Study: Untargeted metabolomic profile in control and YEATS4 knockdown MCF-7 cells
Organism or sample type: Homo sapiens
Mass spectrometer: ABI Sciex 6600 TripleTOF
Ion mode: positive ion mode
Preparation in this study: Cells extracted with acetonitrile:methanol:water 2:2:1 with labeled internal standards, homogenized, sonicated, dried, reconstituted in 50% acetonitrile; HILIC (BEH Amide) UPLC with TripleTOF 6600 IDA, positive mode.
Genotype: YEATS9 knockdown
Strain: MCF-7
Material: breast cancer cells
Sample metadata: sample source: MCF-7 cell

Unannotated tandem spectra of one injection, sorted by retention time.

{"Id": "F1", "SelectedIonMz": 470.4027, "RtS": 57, "peakList": [[62.9975, 4], [81.0768, 4], [103.0553, 4], [117.1426, 4], [123.0422, 4], [127.1113, 4], [129.0613, 4], [145.1041, 4], [199.1552, 9], [227.1896, 9], [363.3236, 9], [381.3285, 100], [399.3362, 98], [417.3514, 35]]}

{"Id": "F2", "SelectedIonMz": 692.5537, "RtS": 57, "peakList": [[167.1277, 2], [170.8491, 2], [184.0794, 100], [185.0798, 4], [186.9448, 2], [196.2505, 2], [197.9058, 2], [199.9037, 2], [200.9024, 2], [381.3340, 4], [549.5020, 4], [551.5068, 6], [674.4486, 4], [692.5509, 48]]}

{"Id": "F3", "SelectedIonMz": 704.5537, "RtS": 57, "peakList": [[184.0794, 100], [704.5483, 58]]}

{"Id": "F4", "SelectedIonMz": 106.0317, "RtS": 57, "peakList": [[41.0397, 29], [41.9122, 29], [44.9873, 29], [47.8975, 29], [48.9557, 29], [51.0253, 67], [51.9278, 29], [53.9110, 29], [54.0494, 29], [57.0692, 33], [60.0457, 29], [72.9328, 33], [77.0410, 100], [78.0409, 33]]}

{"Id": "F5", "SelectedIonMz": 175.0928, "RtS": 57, "peakList": [[44.0514, 6], [60.0425, 3], [77.0398, 6], [82.9400, 3], [103.0596, 9], [104.0535, 9], [105.0335, 9], [118.0692, 9], [128.0559, 6], [130.0676, 35], [132.0481, 100], [146.0656, 6], [157.0854, 9], [158.0681, 9]]}

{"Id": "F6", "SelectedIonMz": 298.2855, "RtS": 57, "peakList": [[55.0552, 28], [56.0535, 19], [67.0564, 28], [69.0715, 100], [79.0523, 28], [81.0693, 37], [82.0720, 28], [83.0860, 28], [93.0744, 28], [95.0919, 28], [136.0671, 28], [250.2607, 47], [262.2622, 55], [280.2702, 90]]}

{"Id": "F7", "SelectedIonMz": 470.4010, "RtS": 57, "peakList": [[52.9710, 9], [56.0524, 9], [67.0553, 9], [71.0820, 9], [81.0730, 9], [93.0690, 9], [109.0801, 9], [118.1135, 9], [127.1478, 17], [280.2655, 17], [319.2289, 17], [381.3259, 100], [399.3419, 76], [417.3487, 43]]}

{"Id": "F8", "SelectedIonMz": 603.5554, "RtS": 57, "peakList": [[112.0548, 25], [135.8410, 25], [139.9285, 25], [155.1084, 25], [187.1871, 25], [194.8199, 25], [211.7745, 25], [233.1768, 25], [239.2939, 25], [247.2462, 25], [249.9006, 25], [381.3259, 75], [399.3447, 50], [603.5630, 100]]}

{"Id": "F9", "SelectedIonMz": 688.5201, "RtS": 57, "peakList": [[61.0727, 4], [62.0607, 4], [115.0544, 4], [130.1173, 4], [139.1815, 4], [184.0813, 21], [237.2309, 4], [244.1028, 4], [303.1700, 4], [312.6766, 4], [325.7528, 4], [367.2346, 4], [547.4977, 100], [642.5992, 9]]}

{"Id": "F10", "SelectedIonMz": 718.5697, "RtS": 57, "peakList": [[184.0794, 100], [577.5303, 4], [718.5654, 65]]}

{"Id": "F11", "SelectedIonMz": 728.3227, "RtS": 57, "peakList": [[86.1002, 2], [184.0794, 100], [494.3430, 3], [576.5041, 2], [577.5303, 6], [587.5366, 2], [718.5616, 60]]}

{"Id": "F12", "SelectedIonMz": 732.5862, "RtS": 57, "peakList": [[184.0813, 87], [732.5870, 100]]}

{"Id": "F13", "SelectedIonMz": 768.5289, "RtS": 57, "peakList": [[184.0794, 38], [627.5580, 5], [732.5832, 100]]}

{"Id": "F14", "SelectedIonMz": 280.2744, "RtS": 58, "peakList": [[43.0203, 4], [55.0552, 6], [56.0503, 4], [57.0692, 13], [58.0726, 6], [69.0750, 4], [78.0384, 4], [79.0573, 4], [101.0662, 8], [115.0786, 6], [149.0308, 86], [150.0310, 100], [201.0539, 10], [202.0615, 13]]}

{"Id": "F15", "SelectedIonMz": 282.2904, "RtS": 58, "peakList": [[55.0542, 28], [56.0524, 41], [57.0713, 28], [67.0576, 36], [69.0715, 56], [79.0560, 23], [81.0718, 28], [82.0682, 23], [83.0898, 23], [95.0864, 35], [97.1046, 28], [252.2767, 31], [264.2803, 39], [282.2878, 100]]}

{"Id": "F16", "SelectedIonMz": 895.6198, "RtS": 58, "peakList": [[155.0751, 40], [184.0794, 100], [253.8574, 40], [412.4679, 40], [452.5064, 40], [470.4843, 40], [510.5915, 40], [551.3717, 40], [561.5160, 60], [564.4905, 40], [702.5469, 60], [747.2089, 40], [787.5537, 40], [840.6005, 60]]}

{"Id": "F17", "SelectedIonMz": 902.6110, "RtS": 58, "peakList": [[159.1264, 50], [184.0775, 50], [203.9698, 50], [251.2376, 50], [305.2854, 25], [310.7784, 50], [423.7295, 50], [603.5596, 75], [707.8613, 50], [761.4129, 50], [782.0497, 50], [847.6071, 100], [852.9509, 50], [884.6598, 50]]}

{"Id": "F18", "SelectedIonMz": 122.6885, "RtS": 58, "peakList": [[53.0406, 10], [78.0372, 36], [80.0526, 100]]}

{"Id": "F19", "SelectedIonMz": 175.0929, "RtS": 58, "peakList": [[53.0406, 8], [78.0372, 33], [80.0526, 100], [123.0579, 20], [130.0676, 6], [132.0481, 11]]}

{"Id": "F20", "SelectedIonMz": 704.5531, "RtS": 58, "peakList": [[184.0813, 100], [704.5486, 63]]}

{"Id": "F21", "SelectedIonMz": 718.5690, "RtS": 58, "peakList": [[184.0813, 100], [577.5303, 4], [704.5560, 16], [718.5691, 72]]}

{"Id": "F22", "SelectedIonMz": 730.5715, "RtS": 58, "peakList": [[184.0813, 100], [730.5723, 94]]}

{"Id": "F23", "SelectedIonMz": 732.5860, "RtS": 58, "peakList": [[184.0813, 96], [730.5723, 11], [732.5870, 100]]}

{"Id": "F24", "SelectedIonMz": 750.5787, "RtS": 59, "peakList": [[184.0794, 22], [732.5832, 100]]}

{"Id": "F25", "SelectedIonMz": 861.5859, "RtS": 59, "peakList": [[125.0002, 8], [152.1783, 4], [180.0254, 4], [182.1586, 4], [184.0794, 100], [185.0837, 16], [304.1839, 8], [609.5057, 8], [630.5435, 8], [750.5240, 8], [750.6472, 8], [806.5944, 8], [843.6266, 8], [859.0074, 8]]}

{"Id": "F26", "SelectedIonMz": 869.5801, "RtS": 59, "peakList": [[135.0069, 19], [165.0774, 9], [171.9771, 9], [184.0813, 19], [185.0742, 9], [191.1981, 9], [191.8263, 9], [192.7930, 9], [384.0807, 19], [650.6219, 19], [728.5984, 19], [740.5547, 19], [851.5929, 28], [861.6456, 100]]}

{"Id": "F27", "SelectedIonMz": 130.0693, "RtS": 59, "peakList": [[41.0424, 5], [44.0524, 2], [51.0253, 3], [53.0375, 3], [54.0132, 3], [55.0573, 3], [56.0492, 3], [70.0667, 5], [77.0410, 59], [102.0505, 3], [103.0567, 48], [105.0465, 3], [128.0543, 9], [130.0692, 100]]}

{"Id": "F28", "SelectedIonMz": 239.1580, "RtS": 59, "peakList": [[45.0335, 100], [56.0335, 20], [57.0713, 20], [60.0523, 20], [77.0422, 20], [79.9231, 20], [81.0452, 40], [89.0606, 80], [103.0553, 40], [119.0885, 40], [123.0813, 60], [130.0692, 40], [134.0680, 40], [152.0761, 40]]}

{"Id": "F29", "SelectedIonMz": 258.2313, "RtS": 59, "peakList": [[44.0421, 33], [45.0363, 67], [54.9426, 33], [56.0366, 33], [57.0724, 67], [58.0640, 33], [59.0189, 33], [69.0738, 33], [84.0792, 67], [91.0598, 67], [117.0711, 100], [130.0708, 67], [155.0296, 67], [258.2290, 100]]}

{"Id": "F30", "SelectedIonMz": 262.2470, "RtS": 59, "peakList": [[43.0563, 6], [44.0496, 6], [57.0713, 10], [70.0679, 33], [71.0844, 6], [84.0805, 10], [88.0779, 76], [102.0917, 40], [146.0996, 6], [150.1222, 6], [156.1796, 6], [200.2098, 100], [244.2346, 10], [262.2486, 20]]}

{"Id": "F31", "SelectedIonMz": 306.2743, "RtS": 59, "peakList": [[60.9058, 11], [70.0679, 11], [71.0868, 11], [73.0661, 17], [74.0593, 11], [113.0642, 11], [172.1762, 11], [186.1982, 11], [200.2079, 60], [204.1685, 11], [218.1806, 17], [244.2346, 100], [246.2263, 11], [306.2783, 55]]}

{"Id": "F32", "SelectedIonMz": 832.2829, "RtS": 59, "peakList": [[86.0976, 2], [184.0813, 100], [355.0908, 2], [830.0399, 2], [832.2723, 3]]}

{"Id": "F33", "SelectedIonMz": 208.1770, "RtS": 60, "peakList": [[41.0226, 5], [43.0591, 5], [45.0363, 5], [57.0703, 9], [59.0524, 14], [64.0336, 5], [69.0692, 5], [91.0599, 36], [117.0712, 14], [120.0875, 18], [190.1716, 9], [192.1438, 14], [193.1484, 47], [208.1783, 100]]}

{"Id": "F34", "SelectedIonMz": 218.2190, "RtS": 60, "peakList": [[41.0415, 23], [43.0563, 34], [57.0735, 34], [70.0656, 100], [71.0904, 23], [79.0573, 23], [88.0767, 34], [91.0612, 23], [106.0862, 57], [118.0678, 23], [144.0869, 23], [145.0822, 57], [200.2080, 34], [208.1783, 34]]}

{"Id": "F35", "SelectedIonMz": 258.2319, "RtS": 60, "peakList": [[43.0554, 50], [45.0335, 25], [57.0703, 50], [58.0651, 25], [61.0332, 25], [69.0727, 50], [84.0844, 75], [91.0572, 75], [93.0785, 50], [105.0725, 75], [117.0712, 100], [135.0331, 50], [143.0849, 50], [157.0767, 50]]}

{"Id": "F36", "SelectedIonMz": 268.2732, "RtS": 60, "peakList": [[41.0388, 15], [43.0554, 15], [59.0502, 44], [61.0222, 8], [63.9448, 8], [67.0542, 8], [69.0727, 8], [73.0277, 8], [86.9224, 8], [87.0496, 8], [89.0633, 8], [135.0495, 15], [136.0639, 100], [237.2397, 23]]}

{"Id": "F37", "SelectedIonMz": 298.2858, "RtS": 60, "peakList": [[55.0552, 36], [56.0514, 51], [67.0565, 45], [69.0715, 37], [79.0573, 18], [81.0731, 47], [82.0657, 35], [83.0886, 20], [95.0878, 54], [109.1037, 22], [121.1061, 17], [250.2564, 24], [262.2624, 30], [280.2751, 100]]}

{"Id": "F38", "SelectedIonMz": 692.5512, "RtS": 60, "peakList": [[125.0034, 4], [184.0815, 100], [228.1483, 4], [280.2775, 4], [298.3493, 4], [551.5140, 8], [692.5590, 50]]}

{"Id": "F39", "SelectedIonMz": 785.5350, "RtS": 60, "peakList": [[123.0595, 4], [184.0795, 100], [185.0839, 13], [607.4123, 2], [663.4756, 9]]}

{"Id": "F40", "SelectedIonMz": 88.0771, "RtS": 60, "peakList": [[41.0406, 3], [42.0342, 15], [43.0185, 100], [44.0132, 8], [45.0354, 3], [46.0664, 20], [56.0493, 10], [58.0298, 8], [60.0447, 7], [70.0679, 3], [88.0753, 3]]}

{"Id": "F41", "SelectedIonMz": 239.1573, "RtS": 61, "peakList": [[43.0185, 5], [45.0344, 100], [57.0692, 5], [60.0534, 11], [67.0553, 5], [69.0715, 11], [79.0536, 5], [88.0476, 8], [89.0607, 46], [134.0632, 11], [136.0820, 8], [152.0727, 8], [165.0739, 8], [183.0780, 8]]}

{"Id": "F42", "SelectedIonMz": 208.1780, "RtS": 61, "peakList": [[41.0370, 7], [59.0492, 14], [69.0739, 7], [91.0572, 89], [103.0568, 7], [106.0747, 7], [117.0728, 17], [120.0829, 21], [131.0907, 7], [178.1317, 7], [190.1620, 11], [192.1439, 12], [193.1543, 38], [208.1743, 100]]}

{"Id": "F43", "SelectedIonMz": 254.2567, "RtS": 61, "peakList": [[43.0204, 33], [45.0363, 33], [55.0584, 33], [59.0513, 67], [59.9707, 33], [67.0542, 33], [68.0823, 33], [69.0739, 67], [71.0892, 33], [79.0549, 67], [89.0567, 67], [117.0728, 67], [193.1582, 67], [208.1722, 100]]}

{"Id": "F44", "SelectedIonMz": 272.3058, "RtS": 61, "peakList": [[41.0388, 13], [55.0573, 25], [56.0504, 19], [57.0703, 19], [67.0554, 19], [69.0692, 32], [71.0868, 19], [75.0265, 41], [81.0719, 13], [82.0657, 13], [107.0888, 19], [224.2487, 19], [254.2608, 19], [272.3049, 100]]}

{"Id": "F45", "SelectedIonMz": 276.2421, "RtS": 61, "peakList": [[57.0703, 29], [84.0844, 63], [86.0990, 21], [88.0806, 11], [89.0819, 11], [91.0586, 54], [100.1149, 13], [105.0711, 65], [117.0712, 100], [119.0901, 17], [131.0923, 11], [143.0900, 11], [159.1195, 14], [258.2315, 90]]}

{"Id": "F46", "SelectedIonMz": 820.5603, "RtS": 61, "peakList": [[184.0796, 100], [185.0820, 6], [248.9642, 3], [258.2337, 3], [276.2850, 6], [342.2514, 3], [605.0837, 3], [679.5909, 24], [749.4164, 3], [761.4757, 4], [765.5765, 6], [793.5132, 3], [802.5690, 8], [803.5886, 3]]}

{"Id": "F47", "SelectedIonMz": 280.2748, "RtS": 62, "peakList": [[56.0493, 5], [57.0703, 21], [58.0726, 5], [59.0502, 4], [69.0739, 5], [82.0682, 4], [95.0851, 5], [101.0649, 4], [121.0304, 4], [149.0275, 95], [150.0311, 100], [201.0501, 11], [202.0557, 19], [262.2579, 4]]}

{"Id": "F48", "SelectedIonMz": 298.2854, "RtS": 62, "peakList": [[55.0542, 34], [56.0504, 70], [67.0554, 51], [69.0739, 31], [81.0706, 62], [83.0874, 38], [86.0625, 23], [93.0718, 31], [95.0878, 61], [96.0826, 24], [136.0673, 30], [250.2631, 45], [262.2602, 41], [280.2776, 100]]}

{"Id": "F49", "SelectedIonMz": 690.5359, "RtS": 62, "peakList": [[95.0865, 5], [158.0382, 5], [168.2107, 3], [168.8730, 3], [175.1432, 3], [184.0777, 38], [238.0870, 5], [280.2776, 8], [415.1900, 5], [435.0962, 5], [450.3182, 5], [528.5336, 5], [548.4787, 8], [549.5027, 100]]}

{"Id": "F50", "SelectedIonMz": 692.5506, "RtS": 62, "peakList": [[86.0977, 3], [184.0815, 100], [549.5192, 3], [551.5142, 4]]}

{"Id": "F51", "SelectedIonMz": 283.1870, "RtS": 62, "peakList": [[43.0545, 100], [45.0335, 66], [55.0574, 66], [56.0493, 66], [79.0549, 66], [81.0706, 66], [87.0470, 66], [89.0674, 66], [95.0865, 66], [97.1034, 66], [114.9672, 100], [119.0503, 66], [155.0613, 66], [167.1007, 66]]}

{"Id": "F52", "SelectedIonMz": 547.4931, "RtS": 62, "peakList": [[83.0874, 66], [123.1219, 100], [124.0844, 34], [124.9548, 34], [126.0017, 34], [130.1062, 34], [135.1181, 66], [149.1374, 66], [219.2242, 100], [237.2377, 66], [362.3872, 66], [378.6854, 66], [421.7535, 66], [530.4546, 66]]}

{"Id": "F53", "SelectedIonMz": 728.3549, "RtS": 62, "peakList": [[184.0797, 100], [587.5168, 5]]}

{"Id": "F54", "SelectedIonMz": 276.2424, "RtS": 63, "peakList": [[57.0714, 27], [70.0668, 11], [84.0819, 100], [86.0977, 32], [89.0846, 12], [91.0546, 53], [100.1149, 15], [105.0725, 50], [117.0728, 82], [119.0855, 19], [143.0934, 20], [159.1213, 12], [202.1676, 15], [258.2293, 76]]}

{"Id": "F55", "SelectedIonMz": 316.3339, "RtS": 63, "peakList": [[43.0545, 4], [55.0542, 3], [57.0714, 4], [69.0704, 3], [70.0656, 4], [71.0880, 4], [88.0780, 14], [102.0932, 4], [106.0891, 10], [256.1130, 7], [258.2315, 4], [276.2945, 4], [298.3203, 12], [316.3332, 100]]}

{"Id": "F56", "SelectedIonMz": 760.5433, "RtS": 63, "peakList": [[184.0797, 100], [185.0840, 6], [186.0833, 2], [704.5532, 3]]}

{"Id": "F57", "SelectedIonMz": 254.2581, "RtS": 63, "peakList": [[43.0553, 67], [55.0562, 67], [57.0723, 67], [59.0512, 67], [69.0750, 100], [72.0462, 67], [73.0313, 67], [81.0756, 67], [87.0469, 67], [93.0730, 67], [95.0932, 67], [100.0796, 33], [117.0407, 67], [152.1159, 67]]}

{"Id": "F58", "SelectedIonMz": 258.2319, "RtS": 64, "peakList": [[41.0388, 11], [42.0342, 11], [55.0604, 11], [57.0713, 22], [70.0643, 97], [84.0869, 28], [86.0989, 17], [91.0571, 78], [100.1134, 38], [102.0604, 11], [105.0710, 43], [117.0726, 100], [144.0834, 54], [258.2289, 50]]}

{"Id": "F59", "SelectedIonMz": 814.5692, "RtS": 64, "peakList": [[86.0976, 10], [138.8732, 5], [140.9261, 5], [153.9727, 5], [169.8275, 5], [184.0756, 100], [185.0856, 14], [186.0831, 5], [233.9478, 5], [673.5439, 38], [734.5777, 10], [755.5336, 14], [757.5707, 10], [771.5172, 10]]}

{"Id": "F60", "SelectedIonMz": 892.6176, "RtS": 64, "peakList": [[86.0976, 37], [178.0021, 19], [179.0593, 19], [179.8990, 19], [184.0737, 100], [185.0876, 19], [202.9614, 19], [235.2782, 19], [254.9939, 19], [285.0548, 19], [359.7750, 37], [637.3693, 37], [650.4929, 37], [814.6610, 56]]}

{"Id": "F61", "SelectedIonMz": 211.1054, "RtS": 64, "peakList": [[45.0335, 2], [57.0713, 2], [59.0512, 3], [60.0555, 2], [67.0576, 3], [98.9846, 3], [123.0563, 5], [132.0723, 3], [135.0869, 3], [167.0660, 3], [171.0825, 3], [184.0947, 6], [194.0732, 13], [211.1021, 100]]}

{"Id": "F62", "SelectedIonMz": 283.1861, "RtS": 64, "peakList": [[45.0335, 64], [57.0692, 32], [71.0903, 32], [81.0705, 32], [82.0720, 32], [89.0606, 100], [95.0631, 16], [96.0894, 16], [114.9625, 32], [133.0918, 32], [139.1002, 32], [167.1005, 32], [211.1001, 48], [265.2888, 32]]}

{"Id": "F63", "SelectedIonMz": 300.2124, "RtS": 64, "peakList": [[45.0344, 86], [55.0562, 22], [56.0513, 35], [57.0713, 25], [67.0541, 28], [69.0703, 37], [79.0560, 32], [81.0718, 32], [89.0606, 90], [95.0877, 33], [133.0934, 21], [252.2767, 54], [264.2780, 47], [282.2902, 100]]}

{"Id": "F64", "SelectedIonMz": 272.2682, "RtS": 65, "peakList": [[55.0553, 100], [56.0535, 40], [57.0714, 40], [58.0684, 40], [71.0892, 60], [75.0253, 80], [81.0732, 80], [83.0848, 80], [88.0780, 60], [93.0732, 60], [95.0851, 60], [236.2495, 60], [254.2587, 80], [272.2656, 60]]}

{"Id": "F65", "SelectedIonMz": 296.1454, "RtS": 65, "peakList": [[57.0703, 9], [59.0492, 23], [69.0342, 5], [70.0303, 5], [79.0574, 5], [80.0464, 5], [87.0470, 14], [97.0175, 5], [101.0621, 14], [103.0768, 5], [113.0629, 5], [149.0293, 19], [150.0794, 100], [161.0934, 9]]}

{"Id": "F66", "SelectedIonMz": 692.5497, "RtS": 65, "peakList": [[86.0964, 2], [125.0019, 2], [184.0816, 100], [185.0821, 2], [464.3413, 2], [468.3261, 2], [551.5210, 3]]}

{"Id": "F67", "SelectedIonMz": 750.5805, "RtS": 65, "peakList": [[93.9906, 10], [184.0797, 100], [185.0764, 15], [186.0815, 10], [222.7843, 10], [307.0170, 10], [361.2912, 24], [387.3022, 10], [390.2866, 15], [476.3160, 10], [496.3455, 10], [561.4968, 15], [609.5031, 31], [702.5403, 19]]}

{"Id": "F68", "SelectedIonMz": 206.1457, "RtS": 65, "peakList": [[41.0398, 18], [45.0316, 9], [46.0311, 18], [56.0167, 9], [57.0703, 9], [58.0652, 46], [59.0492, 37], [67.0554, 27], [69.0751, 18], [74.0256, 27], [76.0795, 100], [84.0509, 27], [95.0522, 18], [102.0592, 18]]}

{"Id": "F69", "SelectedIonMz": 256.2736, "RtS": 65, "peakList": [[44.0496, 4], [45.0335, 100], [57.0724, 4], [60.0807, 4], [69.0623, 4], [70.0644, 8], [71.0881, 4], [81.0744, 4], [83.0618, 4], [84.0497, 4], [88.0754, 11], [89.0621, 43], [102.0932, 8], [256.2728, 39]]}

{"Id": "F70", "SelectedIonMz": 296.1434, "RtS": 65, "peakList": [[53.0601, 6], [57.0703, 6], [59.0524, 11], [60.0567, 6], [69.0354, 11], [70.0197, 6], [71.0845, 6], [83.0144, 6], [85.0304, 6], [87.0470, 22], [95.0879, 17], [101.0607, 11], [149.0327, 17], [150.0794, 100]]}

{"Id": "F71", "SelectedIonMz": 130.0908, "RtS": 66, "peakList": [[70.0667, 100], [77.0385, 5], [103.0581, 4]]}

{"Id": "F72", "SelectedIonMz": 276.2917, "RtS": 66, "peakList": [[57.0713, 4], [70.0667, 6], [88.0779, 13], [89.0832, 4], [102.0945, 3], [106.0890, 12], [107.0931, 3], [256.2724, 12], [258.2764, 6], [274.2864, 100], [276.2917, 37]]}

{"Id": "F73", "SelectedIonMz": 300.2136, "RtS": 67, "peakList": [[45.0344, 52], [56.0503, 13], [67.0564, 12], [69.0703, 11], [71.0891, 7], [79.0560, 9], [81.0718, 13], [89.0606, 100], [95.0850, 14], [109.1021, 8], [133.0901, 30], [252.2789, 23], [264.2803, 15], [282.2949, 36]]}

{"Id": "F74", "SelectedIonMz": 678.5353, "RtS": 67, "peakList": [[89.0619, 10], [121.1045, 6], [147.0524, 3], [157.1682, 3], [157.9356, 3], [184.0813, 100], [185.0397, 3], [193.0428, 3], [252.2722, 6], [282.2901, 6], [537.4814, 6], [613.0255, 6], [660.6003, 6], [678.5354, 30]]}

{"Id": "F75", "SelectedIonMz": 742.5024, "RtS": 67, "peakList": [[184.0813, 64], [600.5388, 3], [601.5414, 100], [683.4424, 5], [732.5793, 3]]}

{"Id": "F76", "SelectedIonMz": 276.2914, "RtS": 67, "peakList": [[57.0703, 4], [70.0668, 5], [88.0767, 10], [89.0806, 3], [102.0918, 3], [106.0892, 7], [256.2750, 17], [258.2812, 5], [274.2845, 100], [276.2921, 25]]}

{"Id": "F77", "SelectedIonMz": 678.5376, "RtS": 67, "peakList": [[107.0932, 9], [110.9109, 9], [117.0880, 9], [131.0827, 9], [133.0919, 9], [146.0998, 9], [175.0354, 9], [184.0797, 100], [185.0802, 18], [192.2297, 9], [258.2722, 26], [266.2491, 18], [276.2921, 54], [678.5473, 35]]}

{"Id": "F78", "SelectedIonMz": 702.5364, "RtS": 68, "peakList": [[184.0797, 100], [547.4886, 3], [561.5134, 14], [702.5328, 52]]}

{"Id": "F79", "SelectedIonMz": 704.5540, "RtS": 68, "peakList": [[184.0816, 100], [704.5532, 65]]}

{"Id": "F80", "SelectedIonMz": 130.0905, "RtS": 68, "peakList": [[70.0680, 100], [77.0423, 4], [103.0597, 3]]}

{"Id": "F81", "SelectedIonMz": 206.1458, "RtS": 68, "peakList": [[41.0416, 17], [43.0213, 17], [47.0156, 8], [57.0735, 17], [67.0554, 17], [70.0691, 100], [74.0232, 25], [76.0770, 61], [84.0458, 25], [85.0680, 17], [95.0522, 34], [124.0766, 17], [130.0693, 17], [170.1246, 17]]}

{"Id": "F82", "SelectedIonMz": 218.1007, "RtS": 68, "peakList": [[57.0724, 2], [58.9963, 3], [69.0716, 2], [74.0232, 2], [86.9972, 2], [88.0767, 3], [91.0546, 4], [95.0892, 3], [106.0892, 5], [114.1279, 3], [118.0694, 10], [128.0497, 3], [145.0806, 100], [147.0560, 5]]}

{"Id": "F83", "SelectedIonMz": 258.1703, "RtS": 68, "peakList": [[43.0563, 3], [57.0735, 6], [58.0673, 6], [62.0652, 3], [70.0691, 100], [76.0783, 9], [93.0705, 6], [115.0908, 6], [117.0682, 6], [119.0855, 6], [131.0891, 6], [144.0836, 76], [145.0773, 12], [202.0957, 6]]}

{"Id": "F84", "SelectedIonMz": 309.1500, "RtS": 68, "peakList": [[59.0481, 10], [81.0491, 10], [110.0748, 10], [117.0439, 100], [122.0747, 67], [123.0830, 40], [124.0891, 14], [134.0714, 10], [144.0904, 10], [149.0842, 10], [175.1098, 10], [193.1134, 100], [219.1264, 10], [279.1494, 14]]}

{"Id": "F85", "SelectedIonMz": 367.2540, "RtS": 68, "peakList": [[53.0263, 14], [67.0588, 14], [69.0751, 14], [81.0694, 14], [83.0733, 14], [100.9067, 14], [109.1067, 27], [111.0412, 14], [122.0763, 14], [136.0706, 14], [176.1509, 100], [190.0884, 27], [204.1467, 41], [244.1690, 89]]}

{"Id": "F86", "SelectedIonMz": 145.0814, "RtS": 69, "peakList": [[46.9982, 17], [52.9740, 17], [62.9317, 100], [85.0795, 20], [88.0832, 20], [90.0394, 20], [91.0557, 100], [93.0581, 20], [103.9603, 60], [118.0738, 40], [120.1521, 20], [122.1382, 20], [128.0511, 20], [145.0787, 40]]}

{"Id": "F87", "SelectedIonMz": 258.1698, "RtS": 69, "peakList": [[57.0734, 4], [58.0693, 4], [62.9272, 4], [70.0655, 100], [76.0830, 4], [83.0937, 4], [115.0906, 4], [129.0661, 4], [133.0950, 4], [144.0851, 46], [168.0538, 4], [175.0277, 4], [187.0467, 4], [241.0100, 8]]}

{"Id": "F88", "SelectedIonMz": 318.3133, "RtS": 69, "peakList": [[43.0563, 3], [44.0505, 3], [70.0667, 9], [71.0903, 3], [88.0779, 20], [102.0959, 10], [146.1233, 4], [148.0886, 4], [150.1170, 3], [256.2723, 100], [300.2990, 9], [318.3104, 97]]}

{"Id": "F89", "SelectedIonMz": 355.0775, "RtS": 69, "peakList": [[127.0987, 4], [141.0763, 11], [153.0081, 15], [169.0646, 7], [181.0771, 4], [197.0664, 15], [245.1050, 7], [256.2701, 29], [257.1122, 7], [261.0300, 100], [273.1145, 7], [274.1165, 15], [318.3179, 23], [355.0774, 61]]}

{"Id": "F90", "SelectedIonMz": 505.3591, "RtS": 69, "peakList": [[63.9762, 11], [70.0667, 44], [74.0605, 11], [89.0579, 11], [91.0343, 11], [130.0916, 100], [132.1595, 11], [134.9154, 11], [151.0293, 11], [152.9907, 11], [261.0346, 22], [293.7739, 22], [355.0748, 22], [376.2765, 22]]}

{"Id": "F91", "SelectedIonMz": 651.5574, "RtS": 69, "peakList": [[72.9820, 10], [81.0743, 10], [91.0920, 10], [93.0703, 10], [103.8529, 10], [121.1075, 10], [122.0885, 10], [123.1202, 10], [129.0565, 10], [131.0841, 10], [184.0775, 39], [201.1275, 20], [408.8878, 20], [651.5613, 100]]}
